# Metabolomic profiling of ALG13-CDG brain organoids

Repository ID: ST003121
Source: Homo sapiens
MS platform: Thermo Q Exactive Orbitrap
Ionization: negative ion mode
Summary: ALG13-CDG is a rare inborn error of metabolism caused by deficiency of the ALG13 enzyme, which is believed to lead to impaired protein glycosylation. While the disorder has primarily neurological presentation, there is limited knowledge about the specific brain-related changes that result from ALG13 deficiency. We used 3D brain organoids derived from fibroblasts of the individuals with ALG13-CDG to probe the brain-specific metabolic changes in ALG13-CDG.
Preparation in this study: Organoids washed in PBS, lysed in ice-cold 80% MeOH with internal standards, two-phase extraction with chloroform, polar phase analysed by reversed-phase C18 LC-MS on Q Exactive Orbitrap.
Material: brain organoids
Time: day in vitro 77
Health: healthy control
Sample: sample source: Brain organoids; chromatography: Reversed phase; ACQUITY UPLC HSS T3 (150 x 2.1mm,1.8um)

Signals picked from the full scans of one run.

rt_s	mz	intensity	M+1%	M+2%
792	87.045	1.4e8	-	-
792	117.019	3.4e7	-	-
794	117.019	6.4e7	6	-
794	141.017	2.3e7	-	-
795	115.921	2.3e7	-	-
796	117.019	1.6e8	2	-
796	117.019	1.2e8	-	-
798	112.986	2.9e7	-	-
799	117.019	1.6e8	4	-
800	112.986	4.8e7	-	-
803	112.986	6.9e7	2	1
803	117.019	1.4e8	-	-
803	112.986	7.4e7	2	1
805	87.045	9.3e7	-	-
807	87.045	9.2e7	-	-
809	87.045	8.5e7	-	-
810	87.045	8.5e7	-	-
812	141.017	2.4e7	-	-
812	116.929	1.8e7	-	-
813	87.045	7.7e7	-	-
820	87.045	5.9e7	-	-
821	133.014	4.1e7	-	-
821	141.017	2.7e7	-	-
821	116.929	2.0e7	-	-
822	147.030	1.9e7	-	-
823	87.045	6.0e7	-	-
823	133.014	5.6e7	-	-
825	87.045	5.7e7	-	-
825	133.014	1.0e8	-	-
826	115.040	2.3e7	-	-
827	115.040	2.4e7	-	-
829	161.046	4.7e7	-	-
830	87.045	5.1e7	-	-
830	133.014	3.2e8	5	-
830	115.004	2.0e7	-	-
831	147.030	5.9e7	-	-
832	133.014	3.3e8	5	-
833	147.030	9.1e7	7	-
833	115.040	3.1e7	-	-
833	161.046	1.4e8	0	1
834	133.014	3.6e8	-	-
834	115.040	3.8e7	-	-
834	115.004	2.2e7	-	-
834	129.020	1.9e7	6	-
835	147.030	1.2e8	-	-
836	133.014	3.5e8	0	1
836	87.045	4.7e7	-	-
836	174.041	2.1e7	-	-
836	129.019	1.8e7	6	-
836	147.030	1.2e8	-	-
837	115.040	4.5e7	-	-
838	87.045	4.6e7	-	-
840	174.041	2.1e8	7	-
840	115.040	5.4e7	-	-
840	129.019	1.8e7	-	-
841	133.014	2.3e8	-	-
841	147.030	9.6e7	-	-
841	87.045	4.6e7	-	-
842	130.051	1.8e7	-	-
844	115.040	7.0e7	-	-
844	174.041	5.4e8	7	1
844	130.051	2.1e7	5	1
845	188.056	3.3e7	-	-
846	87.045	4.2e7	-	-
846	115.040	6.9e7	-	-
848	87.045	4.1e7	-	-
848	606.074	4.6e7	20	5
849	188.056	7.5e7	8	1
850	115.040	8.7e7	-	-
851	145.014	2.6e7	-	-
852	87.045	3.7e7	-	-
854	87.045	3.7e7	-	-
854	115.921	2.0e7	-	-
855	115.040	8.1e7	6	-
856	145.014	8.7e7	-	-
857	188.056	6.1e7	-	-
858	115.040	6.2e7	-	-
861	87.045	3.4e7	-	-
861	145.014	1.0e8	5	1
863	133.014	3.5e7	-	-
863	101.024	2.2e7	4	-
864	141.017	1.9e7	-	-
865	115.040	3.9e7	-	-
865	101.024	1.8e7	-	-
867	87.045	3.0e7	-	-
867	133.014	3.4e7	-	-
867	141.017	2.1e7	-	-
868	145.014	8.0e7	-	-
868	87.045	3.0e7	-	-
870	87.045	2.7e7	-	-
872	115.040	2.9e7	-	-
873	133.014	2.4e7	-	-
877	87.045	2.7e7	-	-
878	141.017	2.1e7	-	-
878	202.108	1.9e7	-	-
878	194.013	3.5e7	6	5
879	133.014	2.2e7	-	-
879	141.017	2.0e7	-	-
882	96.960	2.5e7	-	-
882	133.014	2.0e7	-	-
882	141.017	1.9e7	-	-
883	96.960	4.6e7	-	-
885	96.960	5.3e7	-	-
886	96.960	5.6e7	-	-
886	115.921	2.2e7	-	-
889	141.017	1.8e7	-	-
890	202.108	4.0e7	-	-
891	87.045	2.5e7	-	-
894	96.960	2.6e7	-	-
895	202.108	4.5e7	10	1
896	141.017	2.0e7	-	-
900	115.921	2.5e7	-	-
903	87.045	2.4e7	-	-
907	87.045	2.3e7	-	-
908	87.045	2.3e7	-	-
909	141.017	2.3e7	-	-
911	115.921	2.4e7	-	-
912	141.017	2.4e7	-	-
914	115.921	2.0e7	-	-
915	87.045	2.1e7	-	-
917	141.017	2.4e7	-	-
917	87.045	2.3e7	-	-
923	115.921	2.8e7	-	-
927	87.045	2.0e7	-	-
928	141.017	2.3e7	-	-
929	115.921	2.5e7	-	-
930	145.087	1.8e7	-	-
931	87.045	1.9e7	-	-
934	115.921	2.7e7	-	-
934	141.017	2.2e7	-	-
934	116.929	1.8e7	-	-
935	145.087	1.9e7	7	1
938	141.017	1.9e7	-	-
942	87.045	2.1e7	-	-
947	426.022	2.0e7	11	2
952	115.921	2.2e7	-	-
953	191.020	1.9e7	-	-
954	87.045	1.9e7	-	-
955	191.020	3.0e7	-	-
957	87.045	2.0e7	-	-
961	115.921	2.2e7	-	-
961	121.030	5.7e7	-	-
964	121.030	8.1e7	8	-
965	191.020	5.8e7	7	2
967	87.045	1.9e7	-	-
971	87.045	1.9e7	-	-
971	121.030	5.3e7	-	-
976	87.045	1.9e7	-	-
978	115.921	2.6e7	-	-
980	115.921	2.1e7	-	-
985	87.045	1.8e7	-	-
986	191.020	2.7e7	-	-
986	115.921	2.3e7	-	-
990	87.045	1.8e7	-	-
993	87.045	1.8e7	-	-
996	87.045	1.8e7	-	-
1000	115.921	2.4e7	-	-
1002	87.045	1.8e7	-	-
1003	159.103	2.1e7	-	-
1005	87.045	1.9e7	-	-
1005	159.103	2.6e7	-	-
1009	87.045	1.9e7	-	-
1010	159.103	3.6e7	-	-
1013	87.045	1.9e7	-	-
1019	159.103	5.3e7	0	1
1019	115.921	2.8e7	-	-
1022	159.103	4.9e7	0	-
1022	87.045	1.9e7	-	-
1023	87.045	1.8e7	-	-
1025	159.103	4.2e7	-	-
1026	87.045	1.9e7	-	-
1029	87.045	1.9e7	-	-
1031	87.045	1.9e7	-	-
1033	115.921	2.4e7	1	-
1037	129.056	4.2e7	-	-
1037	115.921	2.7e7	-	-
1037	87.045	1.8e7	-	-
1041	129.056	4.9e7	7	1
1046	129.056	4.3e7	-	-
1046	115.921	2.8e7	-	-
1049	129.056	3.8e7	-	-
1054	87.045	1.8e7	-	-
1064	303.083	3.3e7	13	1
1065	115.921	2.9e7	-	-
1065	87.045	1.8e7	-	-
1072	87.045	1.8e7	-	-
1073	167.035	1.9e7	-	-
1075	129.056	2.4e7	-	-
1076	115.921	2.9e7	-	-
1076	167.035	2.3e7	9	1
1076	129.056	3.1e7	-	-
1078	87.045	1.8e7	-	-
1081	129.056	5.0e7	-	-
1086	129.056	4.4e7	-	-
1093	115.921	2.7e7	-	-
1093	87.045	1.8e7	-	-
1097	115.921	2.8e7	-	-
1100	115.921	2.4e7	-	-
1107	115.921	2.8e7	-	-
1113	115.921	2.6e7	-	-
1114	87.045	1.8e7	-	-
1116	171.066	2.6e7	-	-
1117	115.921	2.6e7	-	-
1119	141.017	1.9e7	-	-
1121	141.017	1.8e7	-	-
1121	171.066	5.6e7	7	1
1122	141.017	2.0e7	-	-
1123	171.066	4.9e7	8	-
1127	141.017	2.0e7	-	-
1137	115.921	3.0e7	-	-
1139	141.017	3.0e7	-	-
1141	116.929	1.8e7	-	-
1142	141.017	3.9e7	-	-
1145	115.921	3.1e7	-	-
1148	115.921	3.6e7	-	-
1149	141.017	4.3e7	-	-
1149	116.929	2.4e7	-	-
1153	115.921	3.8e7	-	-
1153	141.017	3.7e7	-	-
1155	320.062	1.3e8	13	-
1155	302.051	2.1e7	12	2
1159	115.921	4.1e7	-	-
1160	141.017	4.6e7	5	1
1162	116.929	2.6e7	-	-
1163	141.017	4.8e7	-	-
1164	116.929	2.7e7	-	-
1166	87.045	1.8e7	-	-
1167	130.944	1.9e7	-	-
1170	141.017	4.6e7	-	-
1170	116.929	2.7e7	-	-
1171	141.017	4.3e7	-	-
1174	141.017	4.2e7	-	-
1175	116.929	2.8e7	-	-
1177	115.921	4.7e7	-	-
1178	130.944	2.0e7	-	-
1181	141.017	4.1e7	-	-
1181	115.921	4.2e7	-	-
1182	87.045	1.8e7	-	-
1183	115.921	4.0e7	-	-
1185	130.944	1.8e7	-	-
1193	115.921	4.4e7	-	-
1194	141.017	3.4e7	-	-
1198	141.092	1.8e7	-	-
1200	130.944	1.9e7	-	-
1200	115.921	4.0e7	-	-
1200	116.929	2.1e7	-	-
1203	87.045	1.9e7	-	-
1205	141.092	2.1e7	-	-
1207	141.017	3.5e7	-	-
1207	116.929	2.0e7	-	-
1208	141.092	2.1e7	-	-
1211	115.921	4.1e7	-	-
1211	141.017	3.5e7	-	-
1211	116.929	2.2e7	-	-
1211	130.944	1.8e7	-	-
1214	116.929	2.0e7	-	-
1216	115.921	4.3e7	-	-
1218	87.045	2.1e7	-	-
1221	115.921	4.0e7	-	-
1225	141.017	3.3e7	-	-
1226	87.045	2.2e7	-	-
1226	141.017	3.4e7	-	-
1226	141.092	2.6e7	9	-
1229	115.921	4.2e7	-	-
1230	130.944	1.9e7	-	-
1235	115.921	3.7e7	-	-
1239	141.017	2.8e7	-	-
1241	115.921	3.5e7	-	-
1241	159.103	2.9e7	-	-
1243	87.045	2.3e7	-	-
1243	141.017	2.6e7	-	-
1243	141.092	2.1e7	-	-
1244	159.103	5.9e7	-	-
1246	159.103	8.5e7	-	-
1247	115.921	2.7e7	-	-
1249	115.921	3.0e7	-	-
1250	87.045	2.6e7	-	-
1252	159.103	1.9e8	9	1
1252	115.921	2.4e7	-	-
1252	141.017	2.1e7	-	-
1253	159.103	2.0e8	9	1
1256	87.045	2.5e7	-	-
1258	87.045	2.3e7	-	-
1263	159.103	1.2e8	-	-
1263	115.921	2.3e7	-	-
1267	115.921	1.9e7	-	-
1268	87.045	2.1e7	-	-
1272	115.921	1.9e7	-	-
1273	87.045	1.9e7	-	-
1277	159.103	2.1e7	-	-
1279	159.103	2.3e7	-	-
1279	87.045	2.2e7	-	-
1283	115.921	2.2e7	-	-
1283	87.045	2.1e7	-	-
1285	115.921	2.6e7	-	-
1290	115.921	2.5e7	-	-
1291	87.045	2.0e7	-	-
1292	115.921	2.6e7	-	-
1293	115.921	2.8e7	-	-
1293	159.103	2.3e7	-	-
1296	141.017	1.9e7	-	-
1297	141.017	2.2e7	-	-
1299	159.103	2.2e7	-	-
1299	87.045	2.1e7	-	-
1304	87.045	2.1e7	-	-
1305	115.921	2.6e7	-	-
1310	115.921	3.2e7	-	-
1310	87.045	2.1e7	-	-
1315	141.017	2.3e7	-	-
1316	212.129	5.8e7	12	1
1317	156.103	1.9e7	-	-
1321	288.181	3.5e7	15	-
1323	156.103	2.3e7	8	-
1323	141.017	2.4e7	-	-
1323	87.045	2.1e7	-	-
1326	141.017	2.4e7	-	-
1326	159.103	2.1e7	-	-
1338	159.103	2.2e7	-	-
1341	141.017	2.4e7	-	-
1343	300.254	6.5e7	18	1
1346	141.017	2.3e7	-	-
1351	115.921	2.8e7	-	-
1351	87.045	2.0e7	-	-
1351	141.017	2.4e7	-	-
1351	159.103	2.1e7	-	-
1357	159.103	2.0e7	-	-
1362	159.103	2.0e7	-	-
1362	209.166	1.8e7	12	1
1365	141.017	2.4e7	-	-
1365	87.045	2.2e7	-	-
1369	141.017	2.2e7	-	-
1376	141.017	2.2e7	-	-
1380	196.134	3.0e7	12	-
1380	141.017	2.3e7	-	-
1380	212.075	1.8e7	-	-
1381	228.124	2.1e7	12	1
1384	212.129	1.5e8	12	1
1393	141.017	2.0e7	-	-
1393	212.075	1.8e7	-	-
1395	353.048	1.8e7	20	5
1396	115.921	3.5e7	-	-
1396	254.139	2.3e7	14	-
1396	453.297	2.0e7	26	4
1397	226.145	5.6e8	13	1
1397	128.108	3.1e7	8	-
1405	87.045	2.2e7	-	-
1407	141.017	2.3e7	-	-
1412	87.045	2.1e7	-	-
1415	211.134	3.0e7	13	1
1417	212.075	1.8e7	-	-
1422	141.017	2.3e7	-	-
1425	266.176	1.8e7	16	1
1426	141.017	2.3e7	-	-
1427	288.181	2.2e7	15	-
1427	156.103	2.0e7	9	-
1434	300.254	3.5e7	17	1
1435	141.017	2.5e7	-	-
1438	141.017	2.5e7	-	-
1442	242.140	1.7e8	13	1
1443	141.017	2.4e7	-	-
1448	284.259	4.5e7	18	1
1448	141.092	1.8e7	-	-
1452	141.017	2.3e7	-	-
1455	73.029	3.0e7	-	-
1456	115.921	3.5e7	-	-
1456	130.944	1.9e7	-	-
1457	226.145	1.0e9	-	-
1458	73.029	8.3e7	-	-
1459	73.030	1.0e8	-	-
1460	170.119	6.5e7	10	-
1460	130.944	2.1e7	-	-
1460	453.297	3.0e8	26	3
1460	227.148	1.9e8	5	1
1461	475.279	4.2e7	25	-
1462	226.145	1.4e9	-	-
1462	73.030	1.1e8	4	-
1462	115.921	4.1e7	-	-
1465	226.145	1.3e9	-	-
1465	437.302	4.9e7	25	3
1466	73.030	9.7e7	-	-
1468	210.150	5.5e8	-	-
1468	73.030	1.0e8	4	-
1468	115.921	4.4e7	-	-
1468	130.944	2.0e7	-	-
1469	115.921	3.5e7	-	-
1470	87.045	2.2e7	-	-
1471	211.153	7.1e7	3	-
1472	73.030	4.5e7	-	-
1474	115.921	3.2e7	-	-
1474	284.259	1.9e7	18	-
1478	115.921	4.1e7	-	-
1479	87.045	2.0e7	-	-
1480	156.103	3.7e7	-	-
1482	87.045	2.0e7	-	-
1482	130.944	1.8e7	-	-
1482	156.103	6.2e7	-	-
1482	141.017	2.1e7	-	-
1485	115.921	3.7e7	-	-
1487	130.944	1.8e7	-	-
1489	87.045	2.0e7	-	-
